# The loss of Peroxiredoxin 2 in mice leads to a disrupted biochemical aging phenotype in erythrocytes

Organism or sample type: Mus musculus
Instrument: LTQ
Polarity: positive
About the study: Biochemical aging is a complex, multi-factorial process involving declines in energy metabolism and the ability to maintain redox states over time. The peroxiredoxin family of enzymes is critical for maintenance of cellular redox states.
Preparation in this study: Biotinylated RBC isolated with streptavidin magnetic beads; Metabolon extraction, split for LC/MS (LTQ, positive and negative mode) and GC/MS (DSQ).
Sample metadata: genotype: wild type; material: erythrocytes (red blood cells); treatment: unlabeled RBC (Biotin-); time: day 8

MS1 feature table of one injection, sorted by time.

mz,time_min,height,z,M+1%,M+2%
360.1,4.63,1.3e4,-,-,-
322.1,4.63,1.1e4,-,-,-
636.4,4.63,7.7e3,-,-,-
329.5,4.64,4.8e4,-,-,-
207.0,4.64,4.7e4,-,-,-
261.1,4.64,2.9e4,-,-,-
613.1,4.64,1.7e4,-,-,-
405.1,4.64,1.4e4,-,-,-
832.3,4.64,8.2e3,-,-,-
628.1,4.65,5.0e4,1,41,13
295.2,4.65,2.5e4,-,-,-
404.0,4.65,1.9e4,-,-,-
352.2,4.65,1.4e4,-,-,-
445.2,4.65,1.4e4,-,-,-
403.2,4.65,1.2e4,-,-,-
357.2,4.65,1.2e4,-,-,-
620.5,4.65,1.1e4,-,-,-
538.1,4.65,8.6e3,-,-,-
623.8,4.65,8.5e3,-,-,-
351.3,4.65,1.1e4,-,-,-
639.1,4.66,4.6e4,1,33,-
634.8,4.66,1.3e4,-,-,-
311.2,4.66,1.1e4,-,-,-
646.3,4.66,9.9e3,-,-,-
650.2,4.67,4.8e4,1,26,-
645.6,4.67,1.6e4,-,-,-
647.1,4.67,1.3e4,-,-,-
652.5,4.67,1.2e4,1,62,-
641.4,4.67,1.0e4,-,-,-
657.1,4.67,9.8e3,1,38,-
661.1,4.67,5.3e4,1,30,-
532.7,4.67,2.8e4,-,-,-
656.6,4.67,1.9e4,1,19,-
275.1,4.67,1.1e4,-,-,-
476.3,4.67,8.5e3,-,-,-
672.1,4.68,6.1e4,-,-,-
245.1,4.68,5.5e4,-,-,-
241.1,4.68,5.0e4,-,-,-
240.0,4.68,4.5e4,-,-,-
281.9,4.68,4.1e4,-,-,-
242.2,4.68,2.8e4,-,-,-
541.4,4.68,2.4e4,-,-,-
286.1,4.68,2.1e4,-,-,-
667.9,4.68,1.9e4,-,-,-
534.3,4.68,1.6e4,-,-,-
664.1,4.68,9.2e3,-,-,-
454.1,4.68,8.9e3,-,-,-
528.0,4.68,8.5e3,-,-,-
541.9,4.69,3.7e4,1,34,18
551.1,4.69,3.3e4,1,50,-
674.4,4.69,2.5e4,-,-,-
411.8,4.69,1.3e4,-,-,-
435.3,4.69,1.1e4,-,-,-
673.5,4.69,1.1e4,-,-,-
353.3,4.69,1.0e4,-,-,-
351.2,4.69,9.2e3,-,-,-
665.5,4.69,8.2e3,-,-,-
683.1,4.70,7.3e4,1,23,-
550.2,4.70,5.2e4,-,-,-
553.2,4.70,2.0e4,1,42,-
670.1,4.70,1.0e4,-,-,-
415.4,4.70,9.7e3,-,-,-
361.2,4.70,9.0e3,-,-,-
474.1,4.70,8.5e3,-,-,-
686.2,4.70,8.0e3,-,-,-
689.5,4.70,1.5e4,-,-,-
564.5,4.70,1.5e4,-,-,-
404.1,4.70,1.4e4,-,-,-
360.2,4.70,1.4e4,-,-,-
677.4,4.70,1.1e4,-,-,-
512.0,4.70,7.9e3,-,-,-
545.3,4.70,7.7e3,-,-,-
344.1,4.71,1.6e4,-,-,-
461.3,4.71,1.4e4,-,-,-
342.2,4.71,1.3e4,-,-,-
460.9,4.71,1.1e4,-,-,-
561.5,4.71,1.0e4,-,-,-
364.2,4.71,9.7e3,-,-,-
462.3,4.71,9.7e3,-,-,-
921.2,4.71,9.4e3,-,-,-
341.2,4.71,8.8e3,-,-,-
577.2,4.72,3.8e4,-,-,-
573.1,4.72,3.3e4,-,-,-
580.0,4.72,2.4e4,-,-,-
712.3,4.72,1.8e4,-,-,-
343.2,4.72,1.7e4,-,-,-
707.4,4.72,1.6e4,-,-,-
445.3,4.73,3.6e4,1,33,-
722.9,4.73,3.5e4,1,31,-
571.7,4.73,2.4e4,1,28,-
714.0,4.73,1.1e4,-,-,-
719.1,4.73,1.1e4,-,-,-
423.2,4.73,8.4e3,-,-,-
738.4,4.73,7.1e4,1,46,-
590.8,4.73,5.3e4,1,50,-
733.9,4.73,2.6e4,-,-,-
583.9,4.73,2.5e4,-,-,-
411.3,4.73,1.8e4,-,-,-
725.6,4.73,1.4e4,-,-,-
368.1,4.73,1.4e4,-,-,-
721.0,4.73,1.4e4,-,-,-
731.6,4.73,1.3e4,-,-,-
442.2,4.73,1.3e4,-,-,-
347.2,4.73,1.1e4,-,-,-
548.2,4.74,5.6e4,-,-,-
592.6,4.74,3.7e4,-,-,-
740.5,4.74,3.1e4,-,-,-
600.2,4.74,3.0e4,-,-,-
589.3,4.74,2.9e4,-,-,-
581.1,4.74,1.3e4,-,-,-
381.4,4.74,1.2e4,-,-,-
468.1,4.74,9.1e3,-,-,-
398.2,4.74,8.0e3,-,-,-
599.6,4.75,7.1e4,-,-,-
129.1,4.75,4.9e4,-,-,-
489.3,4.75,4.7e4,1,26,12
609.6,4.75,3.7e4,-,-,-
755.9,4.75,3.4e4,-,-,-
598.1,4.75,2.9e4,-,-,-
744.5,4.75,2.5e4,-,-,-
745.3,4.75,2.3e4,1,54,-
747.4,4.75,1.6e4,-,-,-
467.0,4.75,1.1e4,-,-,-
520.2,4.75,2.8e4,-,-,-
601.2,4.75,2.8e4,-,-,-
762.5,4.75,2.4e4,-,-,-
275.3,4.75,1.3e4,-,-,-
774.0,4.75,1.1e4,-,-,-
743.2,4.75,1.0e4,-,-,-
612.7,4.76,7.3e4,-,-,-
615.8,4.76,5.5e4,-,-,-
175.0,4.76,5.2e4,-,-,-
610.2,4.76,3.8e4,-,-,-
607.1,4.76,2.8e4,-,-,-
608.9,4.76,2.2e4,-,-,-
513.1,4.76,1.4e4,-,-,-
119.3,4.76,9.8e3,-,-,-
378.1,4.76,9.2e3,-,-,-
518.7,4.76,9.0e3,-,-,-
627.9,4.77,7.9e4,-,-,-
640.5,4.77,7.2e4,-,-,-
788.9,4.77,5.5e4,-,-,-
624.3,4.77,4.5e4,-,-,-
533.4,4.77,3.5e4,-,-,-
619.0,4.77,3.5e4,-,-,-
521.2,4.77,1.5e4,-,-,-
517.7,4.77,1.5e4,-,-,-
524.4,4.77,1.5e4,-,-,-
310.3,4.77,1.3e4,-,-,-
530.9,4.77,1.3e4,-,-,-
409.3,4.77,1.2e4,-,-,-
113.2,4.77,9.4e3,-,-,-
436.6,4.77,9.3e3,-,-,-
512.0,4.77,8.1e3,-,-,-
307.2,4.77,5.1e4,-,-,-
784.6,4.77,4.3e4,-,-,-
189.0,4.77,3.7e4,-,-,-
633.4,4.77,3.4e4,-,-,-
379.1,4.77,8.9e3,-,-,-
645.5,4.78,6.2e4,-,-,-
810.9,4.78,6.0e4,-,-,-
315.2,4.78,5.0e4,-,-,-
636.5,4.78,4.9e4,-,-,-
807.0,4.78,4.6e4,1,20,-
641.9,4.78,4.4e4,-,-,-
539.4,4.78,3.8e4,-,-,-
660.1,4.78,3.6e4,-,-,-
802.7,4.78,3.2e4,-,-,-
800.9,4.78,2.5e4,-,-,-
407.4,4.78,2.2e4,-,-,-
193.1,4.78,2.1e4,-,-,-
791.2,4.78,1.6e4,-,-,-
819.6,4.78,1.6e4,-,-,-
525.1,4.78,1.5e4,-,-,-
787.2,4.78,1.2e4,-,-,-
814.3,4.78,8.6e3,-,-,-
159.2,4.79,3.6e4,-,-,-
194.1,4.79,2.8e4,-,-,-
560.3,4.79,2.5e4,-,-,-
835.6,4.79,2.3e4,-,-,-
809.3,4.79,1.4e4,-,-,-
663.2,4.79,6.7e4,-,-,-
833.1,4.79,4.4e4,-,-,-
824.3,4.79,3.6e4,-,-,-
554.9,4.79,3.3e4,-,-,-
831.8,4.79,8.6e3,-,-,-
561.6,4.80,6.6e4,-,-,-
668.4,4.80,6.3e4,-,-,-
849.0,4.80,5.2e4,-,-,-
266.2,4.80,3.1e4,-,-,-
277.2,4.80,2.8e4,-,-,-
846.4,4.80,2.6e4,-,-,-
567.2,4.81,6.0e4,-,-,-
272.2,4.81,5.4e4,-,-,-
570.2,4.81,5.1e4,-,-,-
886.6,4.81,2.1e4,-,-,-
672.5,4.81,1.5e4,-,-,-
344.3,4.81,1.1e4,-,-,-
350.5,4.81,8.3e3,-,-,-
686.1,4.81,7.8e4,-,-,-
